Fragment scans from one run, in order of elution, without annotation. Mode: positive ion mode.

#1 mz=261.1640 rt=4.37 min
> 25 %:
97.041; 134.100; 146.095; 179.121; 180.111; 216.118; 244.154
≤ 25 %:
83.083; 117.067; 128.065; 132.046; 133.042; 137.062; 143.072; 161.074; 170.058; 176.106; 244.183

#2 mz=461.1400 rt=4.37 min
> 25 %:
114.092; 171.070; 179.034; 229.065; 229.077; 269.098; 269.110; 288.146; 319.188; 357.020; 357.119; 426.246; 444.248; 444.274
≤ 25 %:
149.025; 261.085; 276.726; 375.091

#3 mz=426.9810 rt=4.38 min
> 25 %:
105.079; 114.092; 116.114; 121.103; 149.023; 166.125; 173.085; 209.166; 210.117; 210.150; 217.103; 228.168; 229.060; 231.146; 283.084; 319.247; 385.982; 410.236

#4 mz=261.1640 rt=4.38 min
> 25 %:
83.087; 97.040; 97.045; 146.101; 179.121
≤ 25 %:
97.034; 108.083; 109.086; 112.119; 127.057; 134.093; 177.985; 180.097; 180.105; 215.163; 216.110; 244.120; 244.158

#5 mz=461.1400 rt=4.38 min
> 25 %:
149.023; 167.033; 179.029; 229.071; 269.097; 357.016; 357.116; 443.147
≤ 25 %:
84.081; 114.096; 171.072; 196.049; 270.128; 337.244; 341.064; 398.211; 426.254; 443.288

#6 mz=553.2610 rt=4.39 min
> 25 %:
112.112; 121.073; 127.041; 137.066; 149.024; 205.129; 256.159; 258.192; 281.125; 309.030; 374.134; 391.164; 454.114; 459.935; 461.316; 489.371; 535.331; 536.263

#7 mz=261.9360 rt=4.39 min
> 25 %:
98.041; 123.061; 125.064; 130.057; 146.102; 157.110; 166.024; 180.106; 181.133; 181.143; 188.093
≤ 25 %:
120.973; 134.097; 137.083; 146.082; 178.096; 244.149; 246.194

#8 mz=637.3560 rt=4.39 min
> 25 %:
194.113; 235.189; 237.198; 273.165; 329.052; 413.084; 421.273; 422.288; 461.111; 516.841; 551.690; 559.289; 566.253; 569.301; 569.324; 570.323; 597.263; 620.319

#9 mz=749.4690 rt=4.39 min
> 25 %:
749.478
≤ 25 %:
120.075; 131.075; 211.073; 473.141; 502.210; 504.107; 552.217; 573.774; 614.224; 635.185; 656.755; 663.162; 687.345; 705.492; 719.465; 740.256; 746.829

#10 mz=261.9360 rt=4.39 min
> 25 %:
181.133
≤ 25 %:
83.061; 94.066; 97.040; 98.051; 99.041; 107.106; 112.108; 132.051; 133.005; 134.055; 138.130; 139.006; 146.099; 148.111; 180.095; 227.162; 244.171

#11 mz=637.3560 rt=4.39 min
> 25 %:
227.065; 250.122; 339.032; 434.181; 442.020; 493.317; 569.324; 570.313; 608.444; 630.375
≤ 25 %:
265.072; 326.252; 348.056; 454.158; 566.416; 569.291; 570.334; 591.282

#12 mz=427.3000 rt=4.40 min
> 25 %:
114.091; 227.177
≤ 25 %:
123.068; 166.123; 173.081; 181.068; 184.132; 184.141; 210.151; 215.053; 215.100; 228.159; 228.174; 244.205; 279.207; 370.154; 409.196; 410.302

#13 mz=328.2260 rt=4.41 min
> 25 %:
114.092
≤ 25 %:
96.081; 107.055; 110.063; 112.115; 131.120; 146.976; 151.038; 156.108; 160.988; 197.167; 204.978; 204.990; 205.977; 227.172; 227.181; 244.202; 246.156

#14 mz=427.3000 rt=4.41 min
> 25 %:
114.092; 227.172; 227.181; 244.203
≤ 25 %:
131.121; 166.125; 184.130; 209.175; 210.157; 215.062; 226.189; 228.155; 228.171; 279.208; 296.237; 297.228; 410.297; 410.315

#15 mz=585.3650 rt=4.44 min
> 25 %:
341.241; 567.379
≤ 25 %:
114.092; 171.161; 210.152; 269.082; 326.189; 337.218; 338.226; 341.261; 345.265; 355.228; 358.280; 367.194; 422.301; 468.311; 568.367; 568.395

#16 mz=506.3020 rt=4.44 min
> 25 %:
227.059; 345.039; 449.314; 449.332
≤ 25 %:
149.023; 159.081; 172.148; 203.040; 209.051; 246.170; 273.102; 327.104; 387.227; 393.084; 401.366; 450.311; 461.308; 506.299

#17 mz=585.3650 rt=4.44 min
> 25 %:
112.114; 196.129; 269.084; 341.234; 341.246; 342.243; 355.222; 358.271; 405.168; 449.822; 455.295; 468.313; 549.367; 567.373; 569.307
≤ 25 %:
269.100; 400.181; 568.370

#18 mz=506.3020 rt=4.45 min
> 25 %:
205.102; 227.060; 449.311; 461.331; 490.290
≤ 25 %:
180.130; 228.071; 231.173; 248.130; 249.864; 278.148; 320.180; 345.037; 377.272; 402.204; 423.061; 450.306; 488.250

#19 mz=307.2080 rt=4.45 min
> 25 %:
125.072; 143.082; 225.161
≤ 25 %:
81.044; 95.058; 95.063; 112.119; 207.154; 226.163

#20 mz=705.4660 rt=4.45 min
> 25 %:
169.136; 251.976; 291.211; 298.086; 342.195; 371.140; 449.104; 496.182; 523.775; 550.200; 569.617; 584.198; 591.209; 604.290; 630.269; 630.754; 683.245; 689.318

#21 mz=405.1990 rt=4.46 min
> 25 %:
104.034; 112.115; 114.092; 196.175; 220.186; 227.156; 231.055; 231.125; 259.154; 275.144; 306.112; 309.271; 343.307; 347.161; 347.179; 347.198; 348.221; 348.236

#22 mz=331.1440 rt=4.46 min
> 25 %:
190.138; 273.139
≤ 25 %:
97.064; 108.086; 114.092; 119.054; 161.042; 201.117; 202.113; 226.164; 231.095; 232.099; 248.137; 250.110; 251.226; 260.147; 273.118; 274.136

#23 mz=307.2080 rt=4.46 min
> 25 %:
125.072; 143.083; 225.160
≤ 25 %:
81.044; 95.026; 95.060; 99.039; 141.119; 177.106; 180.069; 182.163; 207.143; 207.155; 210.142; 226.158; 226.174; 272.210; 307.205

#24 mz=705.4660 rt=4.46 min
> 25 %:
112.115; 195.073; 254.163; 394.260; 418.074; 455.718; 502.130; 578.228; 592.296; 597.182; 604.237; 615.322; 624.174; 630.304; 642.176; 652.375; 653.236; 676.001

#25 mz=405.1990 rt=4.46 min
> 25 %:
100.119; 112.114; 114.092; 114.099; 184.133; 209.164; 219.120; 228.163; 244.159; 268.218; 275.152; 276.745; 323.122; 324.189; 343.306; 347.168; 387.240; 388.214

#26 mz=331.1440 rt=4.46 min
> 25 %:
201.109; 201.119; 273.132; 274.140
≤ 25 %:
95.096; 107.056; 107.087; 120.082; 156.099; 159.079; 207.085; 212.107; 232.095; 263.166; 273.153; 287.145; 289.112; 302.207

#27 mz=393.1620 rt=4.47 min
> 25 %:
98.063; 137.102; 140.091; 157.069; 163.046; 199.089; 207.067; 219.158; 253.094; 282.123; 284.736; 304.169; 312.190; 314.253; 349.206; 358.237; 375.196; 376.133

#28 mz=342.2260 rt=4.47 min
> 25 %:
89.065; 100.112; 112.112; 114.091; 216.162
≤ 25 %:
98.026; 112.076; 126.132; 148.119; 183.109; 198.151; 210.152; 218.090; 246.157; 253.196; 261.121; 266.225; 283.100

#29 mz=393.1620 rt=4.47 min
> 25 %:
105.034; 117.074; 127.041; 149.038; 177.065; 190.094; 207.066; 227.073; 239.078; 250.100; 266.108; 280.079; 294.102; 295.081; 316.151; 320.175; 323.122; 334.133

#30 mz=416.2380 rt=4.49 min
> 25 %:
112.112; 172.138; 317.151
≤ 25 %:
95.052; 133.085; 156.099; 170.119; 172.104; 187.052; 212.139; 244.105; 244.158; 274.169; 316.169; 316.185; 317.168; 382.183; 399.189

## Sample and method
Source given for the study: cover crops
Preparation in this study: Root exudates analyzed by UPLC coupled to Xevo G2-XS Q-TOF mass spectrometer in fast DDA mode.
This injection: material: root exudate
Study: CoverCrop RootExudates LCMS/MS DDA
